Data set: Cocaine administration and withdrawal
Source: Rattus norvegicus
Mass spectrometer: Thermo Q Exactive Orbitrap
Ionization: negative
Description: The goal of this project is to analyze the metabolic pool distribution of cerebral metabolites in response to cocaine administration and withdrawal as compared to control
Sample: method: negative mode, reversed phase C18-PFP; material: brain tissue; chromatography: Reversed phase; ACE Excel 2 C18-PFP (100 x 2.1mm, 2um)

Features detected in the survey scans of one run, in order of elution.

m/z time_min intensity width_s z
894.9 5.98 5.0e4 3 -
475.4 5.98 3.1e4 6 -
732.9 5.98 2.8e4 3 -
957.0 5.98 2.6e4 6 -
115.0 5.98 2.4e4 4 -
545.5 5.98 2.4e4 14 1
694.4 5.98 2.1e4 2 -
474.4 5.98 1.4e4 4 -
906.9 5.98 9.6e3 3 -
292.4 5.98 8.5e3 4 -
201.1 5.98 8.3e3 4 -
654.9 5.98 6.9e3 2 -
406.3 5.98 6.2e4 2 -
849.5 5.98 5.9e4 2 -
859.4 5.98 5.1e4 3 -
708.9 5.98 5.0e4 4 -
861.5 5.98 4.9e4 4 1
478.5 5.98 4.8e4 3 -
677.3 5.98 4.0e4 2 -
389.2 5.98 3.7e4 3 -
482.4 5.98 2.8e4 3 1
690.5 5.98 2.5e4 3 -
822.7 5.98 2.2e4 2 -
925.6 5.98 1.9e4 4 -
939.0 5.98 1.9e4 2 -
892.4 5.98 1.9e4 6 -
904.4 5.98 1.8e4 2 -
812.6 5.98 1.8e4 2 -
470.1 5.98 1.7e4 3 -
143.1 5.98 1.7e4 3 -
680.6 5.98 1.7e4 4 -
806.6 5.98 1.5e4 4 -
880.2 5.98 1.5e4 3 -
681.4 5.98 1.5e4 3 -
699.6 5.98 1.5e4 3 -
981.9 5.98 1.4e4 3 -
821.7 5.98 1.4e4 4 -
163.2 5.98 1.3e4 3 -
804.9 5.98 1.3e4 8 -
907.5 5.98 1.3e4 3 -
498.9 5.98 1.3e4 3 -
830.8 5.98 1.2e4 2 -
976.3 5.98 1.1e4 2 -
946.7 5.98 1.1e4 2 -
484.6 5.98 9.6e3 3 -
793.8 5.98 9.5e3 5 -
803.4 5.98 9.4e3 4 -
151.0 5.98 8.9e3 3 -
867.5 5.98 8.0e3 4 -
214.4 5.98 6.5e3 3 -
373.3 5.99 5.6e4 2 -
773.6 5.99 4.9e4 2 -
857.6 5.99 4.9e4 5 -
135.0 5.99 4.8e4 2 -
349.0 5.99 4.7e4 2 -
438.1 5.99 3.8e4 2 -
958.9 5.99 3.5e4 3 -
719.5 5.99 3.5e4 2 1
295.4 5.99 3.4e4 2 1
658.7 5.99 3.4e4 2 -
809.6 5.99 3.4e4 3 -
455.0 5.99 3.2e4 2 -
692.1 5.99 3.0e4 5 -
912.4 5.99 3.0e4 4 -
439.1 5.99 2.9e4 2 -
173.0 5.99 2.7e4 17 -
789.6 5.99 2.6e4 7 -
413.2 5.99 2.5e4 3 -
350.0 5.99 2.4e4 2 -
269.3 5.99 2.4e4 2 -
274.2 5.99 2.3e4 2 -
489.5 5.99 2.3e4 3 -
673.7 5.99 2.2e4 2 -
189.2 5.99 2.2e4 2 -
942.0 5.99 2.1e4 3 -
705.7 5.99 2.1e4 2 -
910.5 5.99 2.0e4 3 -
554.0 5.99 1.8e4 3 -
522.6 5.99 1.7e4 5 -
854.8 5.99 1.7e4 4 -
917.8 5.99 1.6e4 5 -
703.0 5.99 1.5e4 3 -
938.4 5.99 1.5e4 3 -
591.6 5.99 1.4e4 6 1
778.5 5.99 1.3e4 3 -
169.1 5.99 1.2e4 4 -
247.2 5.99 1.1e4 2 -
838.7 5.99 1.1e4 7 -
744.7 5.99 1.1e4 5 -
797.6 5.99 1.0e4 4 -
904.9 5.99 1.0e4 5 -
223.2 5.99 9.4e3 6 -
387.4 5.99 9.4e3 4 -
466.3 5.99 8.0e3 3 -
427.4 5.99 8.0e3 4 -
161.2 5.99 7.8e3 2 -
771.7 5.99 7.5e3 7 -
165.1 5.99 7.4e3 8 -
632.8 6.00 5.0e4 6 -
437.0 6.00 4.4e4 4 -
763.5 6.00 3.7e4 3 -
758.0 6.00 3.6e4 1 -
718.6 6.00 3.1e4 4 -
695.4 6.00 2.8e4 2 -
732.3 6.00 2.5e4 2 1
456.4 6.00 2.4e4 3 1
790.6 6.00 2.4e4 3 1
712.7 6.00 2.2e4 4 -
937.9 6.00 1.9e4 4 -
692.7 6.00 1.9e4 4 -
813.8 6.00 1.8e4 4 -
966.0 6.00 1.7e4 2 -
866.0 6.00 1.6e4 2 -
930.4 6.00 1.4e4 5 -
219.3 6.00 1.2e4 4 -
796.3 6.00 1.0e4 3 -
679.6 6.00 1.0e4 3 -
844.3 6.00 9.7e3 2 -
784.6 6.00 8.6e3 7 -
920.4 6.00 8.1e3 8 -
529.3 6.00 7.9e3 4 -
735.0 6.00 7.3e3 4 -
898.2 6.00 5.5e4 2 -
691.2 6.00 4.1e4 3 -
535.5 6.00 4.0e4 3 -
334.4 6.00 3.3e4 4 -
634.7 6.00 2.8e4 5 1
915.5 6.00 2.7e4 8 -
245.3 6.00 2.4e4 3 -
688.7 6.00 2.2e4 5 -
343.3 6.00 2.0e4 3 -
741.7 6.00 2.0e4 3 -
709.9 6.00 1.9e4 4 -
441.2 6.00 1.8e4 2 -
630.6 6.00 1.7e4 4 -
183.2 6.00 1.4e4 7 -
563.7 6.00 1.2e4 5 -
965.0 6.00 1.1e4 3 -
978.9 6.01 5.5e4 6 -
277.4 6.01 2.3e4 4 -
980.7 6.01 2.0e4 4 -
703.7 6.01 1.5e4 3 1
261.4 6.01 1.3e4 2 -
123.0 6.01 9.9e3 8 -
458.2 6.01 9.4e3 4 -
664.6 6.02 3.7e4 6 -
518.6 6.02 2.9e4 5 -
956.2 6.02 2.9e4 2 -
452.4 6.02 2.3e4 1 -
184.1 6.02 1.8e4 4 -
701.7 6.02 1.7e4 3 -
970.2 6.02 1.4e4 4 -
507.4 6.02 1.4e4 2 -
340.5 6.02 1.3e4 4 -
205.2 6.02 1.2e4 5 -
638.3 6.02 1.2e4 5 -
382.9 6.02 1.1e4 2 -
551.6 6.02 6.7e3 2 -
363.5 6.02 5.4e4 4 -
556.3 6.02 4.4e4 3 -
459.4 6.02 4.1e4 4 -
461.4 6.02 2.9e4 3 1
564.4 6.02 1.9e4 3 -
686.7 6.02 1.8e4 6 -
971.3 6.02 1.6e4 4 -
520.6 6.02 1.5e4 4 -
122.1 6.02 1.3e4 4 -
442.9 6.02 1.3e4 5 -
524.4 6.02 1.3e4 2 -
694.3 6.02 1.2e4 2 -
999.8 6.02 1.1e4 6 -
541.1 6.02 9.2e3 3 -
510.6 6.02 7.3e3 3 -
898.8 6.03 3.1e4 5 -
293.4 6.03 3.1e4 2 -
414.4 6.03 2.8e4 3 -
684.8 6.03 2.5e4 3 -
742.6 6.03 2.4e4 2 -
914.0 6.03 2.1e4 3 -
871.2 6.03 2.0e4 11 -
309.4 6.03 1.9e4 2 -
404.5 6.03 1.9e4 3 -
651.6 6.03 1.4e4 3 1
618.1 6.03 1.2e4 3 -
453.4 6.03 1.2e4 5 -
749.9 6.03 1.1e4 3 -
547.6 6.03 9.2e3 3 -
953.0 6.03 9.1e3 3 -
614.5 6.03 7.5e3 6 -
386.3 6.04 4.9e4 2 1
863.4 6.04 4.1e4 4 1
631.8 6.04 3.8e4 2 -
687.7 6.04 3.2e4 4 -
558.0 6.04 3.2e4 3 -
633.8 6.04 3.1e4 5 -
367.3 6.04 2.8e4 2 -
135.0 6.04 2.8e4 2 -
143.0 6.04 2.4e4 3 -
852.5 6.04 2.1e4 4 -
617.8 6.04 1.9e4 3 -
